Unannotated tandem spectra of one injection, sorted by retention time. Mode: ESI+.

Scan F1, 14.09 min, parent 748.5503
large, >15% at m/z 184.0232	476.3671	494.3445	730.5908.
small, <15% at m/z 477.4953	478.3881	495.0430	496.3724	689.4942	731.6203.

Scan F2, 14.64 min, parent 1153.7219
large, >15% at m/z 561.2568	588.6206	682.2870	706.6909	727.5208	791.7595	810.7721	819.8135	826.5675	834.6955	849.4435	854.5043	879.2637	889.5895	950.8829	976.5900	990.7034	1007.4754	1017.6215	1035.2162	1037.5388	1053.6042	1054.8003	1058.8524	1066.7480	1068.5146	1091.7393	1093.7100	1096.2634	1109.9742	1116.1698	1117.4829	1122.6869	1123.3348	1140.3000.
small, <15% at m/z 993.6082.

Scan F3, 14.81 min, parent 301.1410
large, >15% at m/z 245.0378	283.2835	292.1107.
small, <15% at m/z 83.0647	111.0513	129.0602	133.0060	143.0147	165.0172	170.9454	179.1438	214.2477	228.2325	241.1815	254.3006	255.2640	256.1206	260.1287	268.7162.

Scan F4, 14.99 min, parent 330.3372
large, >15% at m/z 88.0848	104.0406	140.1733	144.9828	186.1090	187.1282	193.8887	228.0308	252.9818	269.2638	285.1866	313.3342.
small, <15% at m/z 95.0247	188.2134	259.1167.

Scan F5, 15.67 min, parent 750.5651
large, >15% at m/z 184.0612	478.3970	496.3800.
small, <15% at m/z 479.2776	497.0157	567.5084	691.5312	732.6470.

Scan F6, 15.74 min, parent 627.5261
large, >15% at m/z 339.3102	340.3022	341.2952.
small, <15% at m/z 157.0896	185.1591	203.1132	204.1224	205.0641	265.2472	266.2715	269.1959	270.1989	271.1816	272.2780	287.2793	337.2752	338.2943	342.1906	343.2512	344.2493	393.3241	394.3592.

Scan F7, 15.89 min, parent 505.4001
large, >15% at m/z 352.7780	407.4477	445.4000	447.3919	459.5046	487.4364	488.4587.
small, <15% at m/z 165.1523	193.1028	248.9582	261.0861	303.2441	309.1286	347.1724	374.2655	377.4302	379.4621	411.4538	419.4286	425.3769	446.4501	449.3400	460.4005.

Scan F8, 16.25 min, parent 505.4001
large, >15% at m/z 431.9832	445.3351	447.5315	470.3267	475.5075	486.6705	487.5164	488.5819	497.5098.
small, <15% at m/z 117.9391	125.0962	189.1618	241.1084	252.2976	253.0718	272.2854	303.1664	306.3274	333.3312	340.3527	343.2410	393.3421	419.4241	459.1835	469.2016	496.5770.

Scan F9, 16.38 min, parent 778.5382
large, >15% at m/z 184.0176.
small, <15% at m/z 568.4521	593.6183	594.5914	595.5292	691.5048	717.5560	718.5177	719.5079.

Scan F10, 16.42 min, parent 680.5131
large, >15% at m/z 184.0737	185.0773.
small, <15% at m/z 125.0001	186.0781.

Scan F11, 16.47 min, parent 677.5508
large, >15% at m/z 184.0738	185.0774.
small, <15% at m/z 125.0002	186.0782.

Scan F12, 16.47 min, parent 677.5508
large, >15% at m/z 184.0629	185.0290.
small, <15% at m/z 186.0150	659.7211.

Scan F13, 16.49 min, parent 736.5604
large, >15% at m/z 551.5833	595.5226.
small, <15% at m/z 309.2432	549.5746	550.6302	594.2611	596.1716	678.5794	719.5881.

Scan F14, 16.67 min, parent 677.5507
large, >15% at m/z 184.0738	185.0773.
small, <15% at m/z 125.0001	186.0781.

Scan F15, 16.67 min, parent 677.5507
large, >15% at m/z 184.0308	185.0238	186.0149.
small, <15% at m/z 339.3474	659.5760.

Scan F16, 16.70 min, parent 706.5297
large, >15% at m/z 184.0738	185.0773.
small, <15% at m/z 125.0001	186.0781.

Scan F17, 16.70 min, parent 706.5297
large, >15% at m/z 184.0373	185.0311.
small, <15% at m/z 186.0168.

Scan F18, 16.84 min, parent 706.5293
large, >15% at m/z 184.0739	185.0774.
small, <15% at m/z 125.0002	186.0781.

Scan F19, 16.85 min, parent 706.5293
large, >15% at m/z 184.0653	185.0745.
small, <15% at m/z 186.0723.

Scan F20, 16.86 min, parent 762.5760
large, >15% at m/z 577.6148	621.5933	704.6349.
small, <15% at m/z 184.1746	524.5016	575.7527	576.6747	578.3807	580.5008	622.6236	703.6914	718.5357	720.6740	732.8262	744.7796.

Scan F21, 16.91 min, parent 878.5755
large, >15% at m/z 695.6841	818.5920	819.6204	860.8503.
small, <15% at m/z 184.2198	265.1925	285.1002	307.9991	476.5817	487.3389	501.3147	510.3062	550.4646	572.3089	573.4661	574.4214	579.6055	590.4666	598.3449	602.6341	624.5654	625.6412	670.6919	693.5235	694.9711	705.6871	716.8334	759.5272	791.6592	810.8602	820.5079	822.6475	827.7604	856.5424	860.2100	861.8425.

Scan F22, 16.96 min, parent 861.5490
large, >15% at m/z 601.5898	730.6107	843.6912.
small, <15% at m/z 257.2864	279.2077	313.3292	317.2020	345.2788	363.3550	497.4609	517.3636	519.5950	537.6200	555.3298	602.4098	605.4614	623.5334	630.5334	675.6019	676.5805	681.8339	695.5143	729.7475	742.6838	743.5092	786.0138	787.7012	835.9745	844.3475.

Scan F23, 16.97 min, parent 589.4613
large, >15% at m/z 313.3262	327.3096	339.3310	353.3937	531.4013.
small, <15% at m/z 133.0487	135.1146	153.0984	163.1987	165.1859	191.1830	199.0421	203.2474	217.1876	239.2359	245.2154	251.3001	253.2841	259.2446	263.2266	311.3756	314.3918	319.3528	325.3893	326.3027	328.1003	337.4013	363.0426	381.4585	422.6653	488.5368	497.5468	515.5577	533.5181	571.4471	572.2361.

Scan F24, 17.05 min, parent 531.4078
large, >15% at m/z 273.1992	291.1745	345.2632	513.4026.
small, <15% at m/z 97.0241	111.0975	122.9361	125.1273	167.2051	185.1612	346.1852	363.3260.

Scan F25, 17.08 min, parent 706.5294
large, >15% at m/z 184.0739	185.0774.
small, <15% at m/z 125.0001	186.0782.

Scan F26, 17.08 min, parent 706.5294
large, >15% at m/z 184.0006	185.0159.
small, <15% at m/z 186.0370.

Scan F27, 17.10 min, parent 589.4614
large, >15% at m/z 313.2463	339.3466	353.2696	531.5878.
small, <15% at m/z 107.0513	137.1138	145.1331	147.0247	161.0809	171.0281	175.0945	191.2263	193.0911	251.1566	252.0309	259.3134	271.2856	314.1488	319.3542	321.3809	325.3356	337.2155	341.3383	381.3541	383.3576	389.3489	417.6548	426.3673	427.4597	463.5312	505.5357	530.9306	532.4824	533.5771	571.4881	572.4604.

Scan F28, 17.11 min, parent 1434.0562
large, >15% at m/z 704.5933	730.6010.
small, <15% at m/z 705.5504	718.5880	731.5294	744.5669	815.8024	887.0837	887.7985	913.6128	1375.0444.

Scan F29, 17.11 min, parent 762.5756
large, >15% at m/z 577.6143	621.5707	704.6202.
small, <15% at m/z 184.0863	550.4903	575.6815	576.7612	622.3010	622.9898	703.6779	705.3342.

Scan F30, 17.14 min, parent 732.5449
large, >15% at m/z 184.0194	184.9798.
small, <15% at m/z 186.0160.

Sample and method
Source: Homo sapiens
Mass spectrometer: LTQ Orbitrap Velos
Material: cultured cells (lipid extract)
Method: positive ion mode lipidomics, LC-MS/MS
Time: 72 h
Treatment: vehicle (DMSO)
Strain: Huh7 cell line
Dataset: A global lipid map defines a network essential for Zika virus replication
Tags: lipidomics, Zika virus
Repository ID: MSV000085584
